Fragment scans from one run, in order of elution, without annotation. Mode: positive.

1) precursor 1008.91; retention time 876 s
> 30 %: 449.30 621.56 639.53 657.53 727.72 923.70 941.67 | 10–30 %: 959.77 | ≤ 10 %: 425.45 429.48 431.33 443.47 497.49 515.36 531.46 595.53 603.48 671.62

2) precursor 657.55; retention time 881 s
> 30 %: 639.61 | 10–30 %: 429.40 443.42 449.34 621.60 | ≤ 10 %: 293.35 329.32 387.29 389.35 393.51 411.47 425.55 451.50 469.47 543.60 577.71 585.56 613.64

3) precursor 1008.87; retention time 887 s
> 30 %: 449.44 621.59 639.55 657.59 727.67 923.79 941.67 | 10–30 %: 515.40 959.76 | ≤ 10 %: 413.40 425.40 429.45 431.29 443.46 531.50 595.63 603.56 905.72

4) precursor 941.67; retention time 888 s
> 30 %: 727.69 923.81 | 10–30 %: 621.47 639.56 | ≤ 10 %: 319.29 425.53 497.46 657.64

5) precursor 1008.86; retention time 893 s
> 30 %: 449.30 621.53 639.61 657.60 727.68 923.78 941.72 | 10–30 %: 515.46 | ≤ 10 %: 425.44 429.44 431.32 443.46 497.43 531.44 577.66 595.56 603.57 959.79

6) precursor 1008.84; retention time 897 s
> 30 %: 449.30 621.55 639.60 657.53 727.68 923.71 941.75 | ≤ 10 %: 331.25 413.42 429.44 431.36 443.43 515.48 531.32 533.42 595.64 603.60 959.66

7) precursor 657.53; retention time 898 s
> 30 %: 639.60 | 10–30 %: 613.46 621.70 | ≤ 10 %: 227.16 293.11 319.08 389.34 427.39 429.47 443.35 449.44 469.37 497.38 513.47 531.65 535.24 595.72 603.65

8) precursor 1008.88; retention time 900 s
> 30 %: 449.40 621.52 639.62 657.55 727.70 923.75 941.71 | 10–30 %: 959.71 | ≤ 10 %: 331.32 413.36 429.43 431.46 443.48 515.45 531.49 595.59 603.51 671.59

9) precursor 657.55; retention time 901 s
> 30 %: 639.61 | 10–30 %: 443.47 449.26 621.55 | ≤ 10 %: 244.95 293.42 319.45 331.17 387.17 425.55 469.57 541.60 547.57 567.55 595.51 603.57 613.64

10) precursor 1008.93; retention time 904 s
> 30 %: 449.36 621.61 639.57 657.51 727.62 923.79 941.74 | ≤ 10 %: 331.25 389.33 413.39 431.43 443.38 513.35 515.34 531.54 595.56 603.59 959.72

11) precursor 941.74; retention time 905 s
> 30 %: 639.59 727.76 923.80 | 10–30 %: 425.40 621.46 | ≤ 10 %: 345.56 497.57 515.47 603.72 657.58 696.10

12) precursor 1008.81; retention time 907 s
> 30 %: 449.40 621.63 639.48 657.54 727.61 923.69 941.75 | 10–30 %: 959.82 | ≤ 10 %: 413.38 429.47 431.43 443.38 497.41 515.47 531.34 577.61 595.56 603.51

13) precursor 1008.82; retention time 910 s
> 30 %: 449.30 621.63 639.54 657.55 727.66 923.70 941.70 | 10–30 %: 515.47 959.79 | ≤ 10 %: 413.37 429.45 431.46 443.46 513.49 531.49 595.60 603.56 671.51

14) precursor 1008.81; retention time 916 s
> 30 %: 449.39 621.53 639.50 657.54 727.62 923.68 941.82 | 10–30 %: 941.20 | ≤ 10 %: 429.48 431.43 443.39 515.41 531.42 577.61 595.60 603.47 905.80 959.76

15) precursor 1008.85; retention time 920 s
> 30 %: 449.32 621.54 639.54 657.53 727.64 923.78 941.81 | 10–30 %: 959.80 | ≤ 10 %: 429.36 431.27 443.40 497.38 515.47 531.48 595.68 603.57 615.44 941.16

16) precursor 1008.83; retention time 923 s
> 30 %: 449.33 621.57 639.54 657.52 727.60 923.74 941.73 | ≤ 10 %: 331.34 429.51 431.50 443.46 497.42 515.37 531.43 603.48 615.31 959.42 960.04

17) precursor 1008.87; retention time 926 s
> 30 %: 449.34 621.61 639.54 657.54 727.68 923.77 941.75 | 10–30 %: 959.75 | ≤ 10 %: 429.44 431.34 443.43 497.54 515.35 531.38 595.55 603.65 671.65 745.67

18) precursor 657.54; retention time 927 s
> 30 %: 639.60 | 10–30 %: 425.35 443.33 621.57 | ≤ 10 %: 207.13 331.24 343.29 389.44 429.57 449.34 469.59 471.39 487.65 513.55 595.55 597.56 603.53 613.64

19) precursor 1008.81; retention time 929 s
> 30 %: 449.36 621.54 639.59 657.60 727.56 923.71 941.68 | 10–30 %: 959.69 | ≤ 10 %: 331.20 389.35 429.48 443.42 497.41 513.43 515.40 531.47 595.53 603.62

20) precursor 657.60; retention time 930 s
> 30 %: 639.54 | 10–30 %: 443.39 621.56 | ≤ 10 %: 201.18 425.52 429.37 435.47 449.40 451.52 453.30 469.55 513.35 577.41 603.64 613.54

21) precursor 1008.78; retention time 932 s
> 30 %: 449.39 621.59 639.60 657.62 727.68 923.73 941.71 | 10–30 %: 515.41 959.88 | ≤ 10 %: 331.29 431.47 443.37 497.44 531.35 595.54 603.54 671.56 689.69

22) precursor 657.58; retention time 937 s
> 30 %: 639.63 | 10–30 %: 449.49 621.56 | ≤ 10 %: 389.30 393.36 409.44 425.41 427.52 431.31 443.45 445.63 451.32 469.36 513.39 577.73 579.50 595.58 613.50

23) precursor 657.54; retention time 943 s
> 30 %: 639.61 | 10–30 %: 429.43 595.73 621.53 | ≤ 10 %: 307.27 321.18 371.34 385.06 425.44 431.44 443.48 449.44 451.57 469.55 477.71 497.38 603.37 613.48

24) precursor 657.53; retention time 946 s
> 30 %: 639.59 | 10–30 %: 443.45 621.65 | ≤ 10 %: 389.39 407.52 425.62 429.52 431.37 449.40 451.37 471.35 513.48 515.33 531.46 577.65 595.49 613.61

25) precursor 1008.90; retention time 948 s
> 30 %: 449.35 621.49 639.53 657.60 727.61 923.71 941.75 | 10–30 %: 959.86 | ≤ 10 %: 429.46 431.39 443.37 497.48 513.33 515.38 531.42 595.58 603.60 671.64

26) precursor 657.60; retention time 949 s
> 30 %: 639.53 | 10–30 %: 443.36 621.57 | ≤ 10 %: 279.55 323.34 345.33 389.48 425.42 429.56 431.36 445.31 449.42 451.37 531.44 565.55 585.75 595.50 603.69

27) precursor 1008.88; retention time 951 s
> 30 %: 449.42 621.59 639.53 657.59 727.63 923.72 941.76 | ≤ 10 %: 331.31 413.42 429.45 431.21 443.47 497.38 515.33 531.29 595.57 603.54 959.82

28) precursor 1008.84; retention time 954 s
> 30 %: 449.31 621.52 639.52 657.63 727.70 923.82 941.69 | ≤ 10 %: 331.34 429.35 431.44 443.46 497.37 515.47 531.35 595.63 603.63 905.66 959.68

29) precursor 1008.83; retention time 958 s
> 30 %: 449.41 621.65 639.49 657.64 727.63 923.84 941.74 | 10–30 %: 959.77 | ≤ 10 %: 405.44 425.41 429.52 431.37 497.49 515.46 531.43 595.55 603.53 923.22

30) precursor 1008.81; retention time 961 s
> 30 %: 449.41 621.53 639.52 657.59 727.70 923.74 941.78 | ≤ 10 %: 331.28 425.45 431.43 443.36 513.46 515.50 531.44 533.36 595.63 603.60 959.80

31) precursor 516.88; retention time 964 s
> 30 %: 174.97 215.15 338.28 349.33 351.11 395.24 456.17 474.07 481.20 499.42 | 10–30 %: 217.12 233.25 277.52 293.18 337.37 352.11 374.35 498.62

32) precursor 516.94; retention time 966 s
> 30 %: 173.03 175.02 215.17 217.09 233.12 257.27 275.25 293.22 338.16 349.26 395.21 403.51 404.33 456.17 474.06 481.28 499.51 | 10–30 %: 352.19

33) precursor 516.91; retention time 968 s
> 30 %: 175.07 215.16 278.27 322.31 403.33 404.33 456.20 471.33 474.09 481.37 499.41 | 10–30 %: 173.04 214.15 257.23 349.37 352.20 395.30 449.39

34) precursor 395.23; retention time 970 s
> 30 %: 175.00 233.12 235.08 293.14 335.31 | 10–30 %: 215.11 216.97 275.14 353.09 | ≤ 10 %: 157.07 193.04 257.17 377.36

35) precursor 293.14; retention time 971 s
> 30 %: 233.10 | 10–30 %: 174.99 215.17 | ≤ 10 %: 120.99 251.20 275.18

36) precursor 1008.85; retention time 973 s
> 30 %: 449.41 621.59 639.61 657.61 727.60 923.67 941.77 | 10–30 %: 959.85 | ≤ 10 %: 425.40 429.40 431.47 443.44 513.45 515.47 531.46 577.68 595.57 603.68

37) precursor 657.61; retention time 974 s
> 30 %: 639.70 | 10–30 %: 443.52 449.36 613.63 621.60 | ≤ 10 %: 307.09 319.29 367.37 371.42 411.50 425.59 429.24 451.45 513.40 515.51 533.63 595.57 603.55

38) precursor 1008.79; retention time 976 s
> 30 %: 449.38 621.55 639.51 657.54 727.62 923.71 941.65 | 10–30 %: 959.74 | ≤ 10 %: 389.26 429.41 431.31 443.41 513.42 515.41 531.37 577.64 595.55 603.52

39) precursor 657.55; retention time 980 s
> 30 %: 639.55 | 10–30 %: 449.48 621.57 | ≤ 10 %: 329.19 387.77 393.37 429.55 443.58 451.37 513.33 523.55 577.65 585.64 595.60 603.57 613.45

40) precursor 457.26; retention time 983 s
> 30 %: 157.01 215.07 217.03 275.23 337.24 397.18 | 10–30 %: 175.02 187.04 197.15 233.14 293.25 335.19 415.22 | ≤ 10 %: 141.12 142.03 172.95 257.03 279.12

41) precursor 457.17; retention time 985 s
> 30 %: 157.00 215.06 216.94 275.15 337.27 397.16 | 10–30 %: 175.04 187.17 197.13 233.07 293.20 335.22 415.13 | ≤ 10 %: 142.01 173.01 257.27 279.23 339.18

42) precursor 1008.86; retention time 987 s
> 30 %: 449.42 621.55 639.55 657.59 727.62 923.69 941.79 | 10–30 %: 603.62 | ≤ 10 %: 331.20 425.41 429.44 431.40 443.52 513.36 515.34 531.50 595.57 959.75

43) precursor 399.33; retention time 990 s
> 30 %: 158.97 217.08 277.07 | 10–30 %: 175.07 | ≤ 10 %: 177.10 189.14 199.10 235.20 281.20 339.14 357.10

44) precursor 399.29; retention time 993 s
> 30 %: 158.98 217.17 277.10 | 10–30 %: 175.00 | ≤ 10 %: 176.98 189.17 199.10 218.92 235.13 281.15 339.21 357.12

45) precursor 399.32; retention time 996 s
> 30 %: 159.00 217.09 277.15 | 10–30 %: 174.99 | ≤ 10 %: 176.99 189.17 199.16 235.13 281.19 339.27

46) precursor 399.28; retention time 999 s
> 30 %: 158.99 217.07 277.07 | 10–30 %: 175.07 199.12 | ≤ 10 %: 177.07 189.14 235.24 281.04 339.24 357.23

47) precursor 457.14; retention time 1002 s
> 30 %: 215.10 397.20 | 10–30 %: 157.04 175.05 197.13 204.98 217.09 233.06 275.11 279.22 293.09 337.19 | ≤ 10 %: 163.03 172.99 319.23 335.21 338.98 415.07

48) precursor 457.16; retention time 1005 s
> 30 %: 215.10 397.12 | 10–30 %: 157.04 175.09 197.14 205.07 217.07 233.05 275.02 279.19 293.19 337.22 415.11 | ≤ 10 %: 163.04 173.05 257.11 335.15 339.12

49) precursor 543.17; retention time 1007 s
> 30 %: 395.25 525.36 | 10–30 %: 175.04 293.13 335.23 483.29 | ≤ 10 %: 215.16 217.01 233.16 235.15 275.18 353.01 367.32 465.22 526.43

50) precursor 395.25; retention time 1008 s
> 30 %: 175.15 235.17 293.23 335.25 | 10–30 %: 233.18 275.14 353.01 | ≤ 10 %: 193.12 215.20 217.09

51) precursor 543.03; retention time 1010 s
> 30 %: 395.16 525.33 | 10–30 %: 175.06 215.18 233.20 235.11 293.11 335.23 465.27 483.16 | ≤ 10 %: 217.04 257.14 275.23 277.12 329.38 367.27 524.71 526.45

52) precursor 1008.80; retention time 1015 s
> 30 %: 449.35 621.61 639.55 657.61 727.64 923.70 941.68 | 10–30 %: 443.35 | ≤ 10 %: 331.33 425.43 429.45 431.37 513.47 515.35 531.39 603.53 671.65 959.89

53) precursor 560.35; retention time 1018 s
> 30 %: 335.20 394.96 542.95 | ≤ 10 %: 171.10 215.03 233.17 275.08 293.13 377.14 483.17 542.24

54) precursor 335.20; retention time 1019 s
> 30 %: 157.03 170.99 215.12 233.13 275.08 293.14 | 10–30 %: 197.11 | ≤ 10 %: 143.11 173.10 185.11 187.16 201.03 245.28 257.13

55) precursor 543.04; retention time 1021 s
> 30 %: 205.99 217.16 335.22 | 10–30 %: 157.04 159.09 161.11 175.05 199.10 215.05 218.15 235.09 259.19 277.13 295.14 395.06 422.35 440.36 482.39

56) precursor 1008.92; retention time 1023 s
> 30 %: 449.39 621.52 639.61 657.60 727.59 923.72 941.81 | ≤ 10 %: 331.31 425.40 429.36 431.36 443.42 513.49 515.53 531.42 603.53 941.20 959.83

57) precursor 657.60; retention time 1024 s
> 30 %: 639.61 | 10–30 %: 429.38 443.40 449.43 621.63 | ≤ 10 %: 331.44 389.40 401.59 425.55 451.41 469.48 487.63 513.42 595.67 613.64

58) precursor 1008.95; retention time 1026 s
> 30 %: 449.33 621.57 639.54 657.54 727.62 923.81 941.69 | ≤ 10 %: 331.28 429.43 431.36 443.42 497.54 513.48 515.39 531.47 595.65 603.61 959.63

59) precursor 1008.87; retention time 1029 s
> 30 %: 449.34 621.53 639.60 657.52 727.56 923.82 941.68 | ≤ 10 %: 331.37 425.41 429.38 431.37 443.46 515.40 531.41 577.57 595.65 905.70 959.78

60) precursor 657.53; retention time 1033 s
> 30 %: 639.51 | 10–30 %: 449.35 613.68 621.51 | ≤ 10 %: 283.25 295.35 315.18 371.46 425.45 429.53 443.51 451.46 469.63 487.36 513.47 565.52 577.36 595.61

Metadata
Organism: Celastrus orbiculatus
Mass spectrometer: Thermo LTQ
Project: 20200424 Celastrace orbiculatus CBNU
Tags: Dihydroagarofuran
